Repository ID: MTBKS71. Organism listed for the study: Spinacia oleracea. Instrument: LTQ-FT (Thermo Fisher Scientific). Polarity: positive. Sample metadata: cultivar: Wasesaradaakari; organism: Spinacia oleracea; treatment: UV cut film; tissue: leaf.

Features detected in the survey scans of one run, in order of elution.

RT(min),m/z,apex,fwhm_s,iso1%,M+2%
38.21,691.078,1.8e4,16,-,-
38.21,1105.711,1.1e4,15,-,-
38.24,350.117,2.8e4,44,-,-
38.27,691.066,2.0e4,27,-,-
38.27,614.283,2.0e4,29,-,-
38.27,552.855,1.7e4,20,-,-
38.27,789.785,1.6e4,18,-,-
38.27,502.600,1.3e4,35,-,-
38.27,460.716,1.3e4,18,-,-
38.27,1105.687,1.2e4,63,-,-
38.27,425.281,1.2e4,15,-,-
38.27,1382.097,1.1e4,15,-,-
38.27,921.420,1.1e4,15,-,-
38.27,368.576,9.4e3,11,-,-
38.43,614.272,1.8e4,13,-,-
38.43,691.045,1.7e4,13,-,-
38.43,552.844,1.5e4,9,-,-
38.43,502.589,1.2e4,13,-,-
38.43,359.077,1.1e4,15,-,-
38.43,1382.065,1.1e4,11,-,-
38.43,460.703,1.1e4,17,-,-
38.46,696.418,2.2e4,10,35,-
38.46,552.853,1.6e4,11,-,-
38.46,661.381,1.1e4,10,-,-
38.46,921.405,1.1e4,35,-,-
38.46,378.030,9.1e3,21,-,-
38.46,425.275,8.8e3,13,-,-
38.50,308.001,1.8e4,19,-,-
38.50,691.055,1.7e4,17,-,-
38.50,789.773,1.4e4,13,-,-
38.50,382.030,8.2e3,131,-,-
38.53,236.184,2.5e4,21,-,-
38.56,608.286,9.2e3,13,-,-
38.62,541.282,2.5e4,61,-,-
38.62,552.870,1.2e4,13,-,-
38.62,394.910,9.8e3,13,-,-
38.62,1382.127,9.3e3,21,-,-
38.62,502.611,8.9e3,13,-,-
38.68,541.616,9.6e3,30,-,-
38.72,308.001,2.0e4,21,-,-
38.72,614.284,1.9e4,21,-,-
38.72,552.860,1.7e4,39,-,-
38.72,394.900,1.2e4,13,-,-
38.72,1382.096,1.1e4,26,-,-
38.72,304.640,9.0e3,38,35,-
38.75,236.184,2.6e4,13,-,-
38.75,541.282,2.4e4,11,-,-
38.75,789.791,1.6e4,19,-,-
38.75,460.714,1.0e4,11,-,-
38.75,425.275,1.0e4,13,-,-
38.78,691.061,1.4e4,13,-,-
38.78,253.086,1.1e4,13,-,-
38.78,789.777,1.1e4,13,-,-
38.87,394.906,1.2e4,22,-,-
38.87,253.086,1.1e4,11,-,-
38.87,460.721,1.1e4,47,-,-
38.87,304.640,8.9e3,30,-,-
38.91,614.312,1.9e4,15,-,-
38.91,691.098,1.8e4,13,-,-
38.91,552.881,1.5e4,13,-,-
38.91,921.447,1.1e4,15,-,-
38.91,502.621,1.1e4,10,-,-
38.91,425.295,1.1e4,10,-,-
38.91,460.737,1.0e4,13,-,-
38.91,620.365,9.6e3,11,-,-
38.91,394.918,9.6e3,11,-,-
38.94,452.278,8.1e3,11,-,-
38.97,350.117,2.7e4,19,-,-
38.97,236.184,2.5e4,17,-,-
38.97,309.998,1.7e4,32,-,-
38.97,460.729,9.8e3,19,-,-
38.97,502.610,9.6e3,15,-,-
39.00,789.797,1.4e4,17,-,-
39.00,425.284,1.1e4,28,-,-
39.00,470.358,8.2e3,11,-,-
39.03,552.850,1.4e4,20,-,-
39.06,691.032,1.5e4,7,-,-
39.06,490.294,1.3e4,11,-,-
39.06,502.587,9.9e3,16,-,-
39.06,789.746,9.5e3,7,-,-
39.06,394.881,9.5e3,9,-,-
39.09,541.282,2.7e4,41,-,-
39.09,614.292,1.9e4,47,-,-
39.09,308.001,1.8e4,16,-,-
39.09,810.389,1.7e4,257,-,-
39.15,809.397,2.4e4,47,-,-
39.15,253.086,9.1e3,28,-,-
39.18,236.184,2.4e4,15,-,-
39.18,614.265,1.9e4,19,-,-
39.18,691.048,1.9e4,18,-,-
39.18,552.840,1.7e4,15,-,-
39.18,502.578,1.2e4,11,-,-
39.18,394.889,1.2e4,15,-,-
39.18,425.259,1.1e4,9,-,-
39.18,460.702,1.1e4,13,-,-
39.21,696.418,2.9e4,11,37,-
39.21,350.117,2.8e4,28,-,-
39.24,691.073,1.4e4,8,-,-
39.27,308.001,2.1e4,10,21,-
39.34,1049.813,2.2e4,24,19,-
39.34,1050.316,9.8e3,17,-,-
39.34,551.426,8.2e3,30,-,-
39.37,304.640,8.7e3,9,-,-
39.40,691.061,1.7e4,17,-,-
39.40,789.777,1.5e4,19,-,-
39.40,1049.564,1.4e4,32,97,-
39.40,1105.670,1.2e4,21,-,-
39.40,1382.068,1.1e4,24,-,-
39.40,921.399,1.0e4,15,-,-
39.40,460.712,9.8e3,26,-,-
39.43,787.606,8.2e3,24,-,-
39.49,394.909,9.2e3,19,-,-
39.53,552.860,1.5e4,11,-,-
39.53,502.602,1.2e4,11,-,-
39.53,394.899,1.1e4,40,-,-
39.53,460.714,9.7e3,15,-,-
39.56,541.616,9.4e3,24,69,-
39.56,378.030,8.1e3,23,-,-
39.62,350.117,2.7e4,7,-,-
39.62,691.033,2.1e4,9,-,-
39.62,614.254,2.0e4,11,-,-
39.62,308.001,2.0e4,14,-,-
39.62,789.749,1.6e4,7,-,-
39.62,425.257,1.1e4,6,-,-
39.62,304.640,9.2e3,38,-,-
39.65,691.048,1.6e4,7,-,-
39.65,394.893,8.5e3,11,-,-
39.71,691.063,2.1e4,11,-,-
39.74,1103.324,2.6e4,14,-,-
39.74,1469.427,1.6e4,11,222,-
39.74,1102.321,1.4e4,13,-,-
39.74,812.420,9.8e3,49,-,-
39.76,350.117,2.9e4,8,-,-
39.76,789.816,2.1e4,5,-,-
39.76,1105.722,1.4e4,12,-,-
39.76,921.444,1.4e4,36,-,-
39.76,172.778,1.0e4,13,-,-
39.79,614.303,2.6e4,6,-,-
39.79,552.873,2.2e4,25,-,-
39.79,259.162,1.9e4,8,22,-
39.79,394.914,1.7e4,8,-,-
39.79,460.732,1.5e4,9,-,-
39.79,381.036,1.5e4,170,-,-
39.79,502.612,1.5e4,29,-,-
39.79,1035.646,1.4e4,9,51,-
39.79,368.587,1.1e4,6,-,-
39.81,236.184,2.4e4,17,-,-
39.81,502.606,1.3e4,23,-,-
39.81,253.086,9.7e3,11,-,-
39.84,159.433,9.0e3,8,-,-
39.86,955.582,1.7e4,8,62,-
39.86,1382.135,1.3e4,16,-,-
39.86,1050.065,1.3e4,11,-,-
39.86,239.146,1.3e4,9,-,-
39.86,1049.061,9.6e3,8,-,-
39.92,691.086,2.6e4,27,-,-
39.92,309.998,1.8e4,18,-,-
39.94,394.904,1.1e4,22,-,-
39.94,460.726,1.0e4,27,-,-
39.94,460.713,8.2e3,8,-,-
39.94,1132.679,8.2e3,14,44,-
39.97,614.291,2.0e4,18,-,-
39.97,691.072,2.0e4,14,-,-
39.97,552.864,1.5e4,18,-,-
39.97,789.792,1.5e4,14,-,-
39.97,1382.095,1.1e4,19,-,-
39.97,394.908,1.0e4,45,-,-
40.03,236.184,2.4e4,15,-,-
40.03,308.001,1.9e4,35,-,-
40.03,425.287,9.3e3,29,-,-
40.06,493.338,2.5e4,11,35,-
40.06,691.094,2.1e4,24,-,-
40.06,1263.667,1.9e4,11,74,-
40.06,552.878,1.6e4,21,-,-
40.06,502.617,1.3e4,15,-,-
40.06,677.373,1.2e4,11,51,-
40.06,475.327,1.2e4,11,-,-
40.06,1105.725,1.1e4,21,-,-
40.06,425.292,1.1e4,9,-,-
40.06,394.915,1.1e4,29,-,-
40.06,378.030,8.1e3,41,-,-
40.09,440.278,1.6e4,11,-,-
40.09,1382.142,1.1e4,21,-,-
40.09,460.733,1.0e4,21,-,-
40.09,1137.611,9.9e3,13,196,-
40.09,705.592,9.4e3,31,-,-
40.15,614.279,1.5e4,13,-,-
40.18,304.640,8.0e3,8,-,-
40.22,614.309,1.9e4,22,-,-
40.22,309.998,1.6e4,22,-,-
40.22,425.295,9.7e3,13,-,-
40.25,552.888,8.5e3,11,-,-
40.37,614.289,1.8e4,13,-,-
40.37,552.861,1.5e4,20,-,-
40.37,789.795,1.5e4,15,-,-
40.37,502.597,1.3e4,19,-,-
40.37,1105.694,1.2e4,7,-,-
40.37,460.714,1.0e4,19,-,-
40.37,343.267,1.0e4,24,-,-
40.43,716.580,1.2e4,230,-,-
